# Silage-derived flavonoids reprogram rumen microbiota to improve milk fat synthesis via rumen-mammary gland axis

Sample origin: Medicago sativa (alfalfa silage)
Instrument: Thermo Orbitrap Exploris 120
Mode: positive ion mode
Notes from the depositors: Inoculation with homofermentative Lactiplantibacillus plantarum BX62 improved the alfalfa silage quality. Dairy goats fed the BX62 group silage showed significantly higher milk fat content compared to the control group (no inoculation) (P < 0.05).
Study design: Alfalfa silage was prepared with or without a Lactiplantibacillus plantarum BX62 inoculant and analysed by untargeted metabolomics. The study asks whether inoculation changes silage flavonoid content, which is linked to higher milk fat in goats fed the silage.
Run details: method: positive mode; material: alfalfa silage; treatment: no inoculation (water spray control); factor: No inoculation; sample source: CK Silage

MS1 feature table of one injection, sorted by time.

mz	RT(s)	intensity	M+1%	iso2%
315.0867	223	1.7e6	-	-
505.3530	223	1.4e6	-	-
195.1378	223	1.0e7	-	-
213.1484	223	6.1e6	-	-
255.1955	223	3.1e6	16	-
265.2160	223	2.3e6	-	-
621.4358	223	2.1e6	-	-
263.1255	223	2.0e6	-	-
711.3763	223	1.8e6	43	47
149.1323	223	1.8e6	-	-
355.1542	223	1.8e6	-	-
247.2053	223	1.6e6	-	-
348.2054	223	1.4e6	48	-
258.1931	223	1.3e6	-	-
241.1432	223	1.3e6	-	-
371.1486	224	2.0e6	-	-
383.1515	224	2.0e6	-	-
915.4581	224	1.8e6	47	-
155.1065	224	1.8e6	-	-
401.1569	224	1.7e6	-	-
361.1644	224	1.5e6	-	-
695.4031	224	1.5e6	48	-
244.2633	224	6.6e6	16	-
995.4819	224	4.9e6	54	22
426.3213	224	3.0e6	25	-
81.0698	224	2.9e6	-	-
317.1384	224	2.3e6	-	-
371.2411	224	1.9e6	-	-
665.3885	224	1.9e6	47	-
144.1381	224	1.9e6	-	-
647.3784	224	1.8e6	50	-
379.1738	224	1.5e6	-	-
396.2011	224	1.4e6	-	-
372.2743	224	7.7e6	20	-
217.1585	224	4.8e6	-	-
301.1066	224	2.6e6	-	-
369.1860	224	2.6e6	31	-
440.3005	224	2.2e6	-	-
775.3874	224	1.8e6	34	-
629.3686	224	1.2e6	-	-
819.4125	224	1.2e6	-	-
414.2854	225	2.7e6	24	-
189.1638	225	2.7e6	-	-
376.2114	225	1.9e6	-	-
460.3263	225	1.8e6	-	-
253.1797	225	7.4e6	-	-
957.5052	225	4.7e6	57	-
558.4728	225	2.5e6	32	-
411.2354	225	2.4e6	-	-
207.1741	225	2.0e6	-	-
509.1077	225	1.8e6	26	-
979.4856	225	1.6e6	56	-
316.2118	225	1.5e6	-	-
631.3835	225	1.5e6	-	-
458.2910	225	1.4e6	45	-
199.1480	226	2.4e6	-	-
263.1639	226	2.1e6	-	-
226.1801	226	1.9e6	-	-
244.1905	226	1.5e6	-	-
477.2747	226	3.7e6	38	-
455.3521	226	3.3e6	35	-
319.1881	226	2.2e6	-	-
645.3972	226	1.7e6	39	-
640.4426	226	1.5e6	-	-
437.3412	226	1.5e6	-	-
623.4152	226	1.3e6	-	-
375.1073	226	5.5e6	16	-
334.2952	226	4.4e6	19	-
404.2794	226	3.6e6	24	-
214.2528	226	3.0e6	-	-
465.1179	226	2.9e6	30	-
473.3625	226	2.0e6	33	-
381.2611	227	7.3e6	22	-
849.4241	227	4.8e6	47	16
200.2371	227	4.3e6	18	-
241.1797	227	4.3e6	20	-
689.3875	227	1.9e6	46	-
243.1953	227	9.7e6	17	-
813.4628	227	6.3e6	57	16
261.2059	227	5.2e6	15	-
186.2214	227	3.4e6	-	-
390.2849	227	3.2e6	31	24
179.1428	227	2.7e6	-	-
649.3939	227	2.3e6	34	-
297.2423	227	1.8e6	-	-
663.3737	227	1.7e6	-	-
379.2093	227	1.6e6	-	-
667.4044	227	1.5e6	-	-
297.1674	227	1.5e6	-	-
839.4767	227	1.4e6	-	-
197.1534	227	1.4e6	-	-
681.3845	227	1.3e6	-	-
243.1589	227	6.0e6	15	-
424.3056	227	3.5e6	27	-
333.2641	227	2.6e6	-	-
229.1433	227	1.9e6	-	-
315.2530	227	1.8e6	-	-
703.3668	227	1.6e6	-	-
260.1856	227	1.4e6	-	-
271.1903	227	1.4e6	-	-
265.1410	228	9.6e6	16	-
355.2465	228	6.1e6	19	-
279.2316	228	3.8e6	-	-
211.1327	228	2.1e6	-	-
835.4449	228	2.0e6	51	-
193.1221	228	1.8e6	-	-
619.4206	228	1.4e6	50	-
438.2641	228	1.0e7	30	5
423.2354	228	4.4e6	30	-
271.0964	228	4.2e6	16	-
418.2800	228	2.8e6	-	-
504.3323	228	2.7e6	30	-
251.1253	228	2.1e6	-	-
394.2950	228	1.8e6	-	-
363.1567	228	1.8e6	-	-
601.0979	228	1.5e6	-	-
337.2488	228	1.4e6	-	-
469.3317	228	1.4e6	-	-
205.1585	228	1.4e6	-	-
427.3033	228	1.2e6	-	-
453.3363	229	4.7e6	31	-
211.0865	229	4.5e6	13	-
288.2532	229	3.6e6	-	-
451.2301	229	3.2e6	28	-
637.4304	229	3.1e6	51	-
643.3820	229	2.3e6	34	-
489.3574	229	2.2e6	35	-
436.2669	229	2.1e6	-	-
411.2146	229	1.7e6	-	-
479.0976	229	1.5e6	-	-
675.4082	229	1.3e6	45	-
693.4186	229	7.7e6	36	14
441.3727	229	6.6e6	32	-
653.4260	229	4.4e6	39	-
229.1797	229	2.9e6	-	-
677.4234	229	2.8e6	42	-
459.3833	229	1.5e6	-	-
424.2847	229	1.4e6	-	-
280.1542	229	7.8e6	16	-
239.1252	229	5.5e6	-	-
278.2193	229	4.1e6	-	-
365.1723	229	3.9e6	22	-
425.2877	229	3.3e6	24	-
635.4155	229	3.3e6	38	-
369.3148	229	2.8e6	31	-
217.1434	229	2.4e6	-	-
199.1327	229	2.4e6	-	-
319.2265	229	2.1e6	-	-
302.1362	229	1.9e6	-	-
1045.5215	229	1.6e6	62	-
344.2430	230	7.0e6	19	-
181.1221	230	2.9e6	-	-
416.2457	230	2.4e6	-	-
263.2003	230	2.3e6	-	-
385.2931	230	1.9e6	-	-
234.0979	230	1.5e6	-	-
213.1484	230	6.9e6	16	-
811.4475	230	4.3e6	43	-
255.1952	230	2.9e6	-	-
249.1848	230	2.6e6	-	-
177.1272	230	1.8e6	-	-
825.4268	230	1.7e6	46	-
460.2721	230	1.3e6	-	-
195.1378	230	1.0e7	13	-
681.4548	230	8.7e6	44	-
683.4700	230	5.7e6	33	-
374.2900	230	3.3e6	20	-
376.2325	230	2.6e6	-	-
396.2014	230	2.5e6	-	-
401.1571	230	2.3e6	-	-
370.2584	230	1.7e6	-	-
379.1746	230	1.4e6	-	-
288.2895	230	1.4e6	-	-
314.1384	231	3.7e6	21	-
330.2636	231	2.3e6	-	-
381.1886	231	2.1e6	-	-
347.1490	231	1.9e6	-	-
155.1064	231	1.7e6	-	-
289.1408	231	1.7e6	-	-
397.2562	231	7.6e6	21	-
314.2687	231	5.1e6	26	-
325.1776	231	3.7e6	-	-
275.1621	231	2.2e6	-	-
345.2999	231	2.2e6	-	-
279.2680	231	1.7e6	-	-
233.1897	231	1.6e6	-	-
347.3155	232	4.6e6	25	-
376.2461	232	2.6e6	-	-
375.2739	232	2.4e6	-	-
223.1690	232	2.3e6	-	-
193.1585	232	1.7e6	-	-
443.3885	232	1.7e6	-	-
173.1170	232	1.5e6	-	-
697.5217	232	1.3e6	-	-
378.2613	232	1.0e7	25	-
444.2602	232	8.3e6	27	-
329.2321	232	6.3e6	18	-
289.2371	232	6.1e6	18	-
250.1775	232	3.1e6	-	-
217.1949	232	2.7e6	-	-
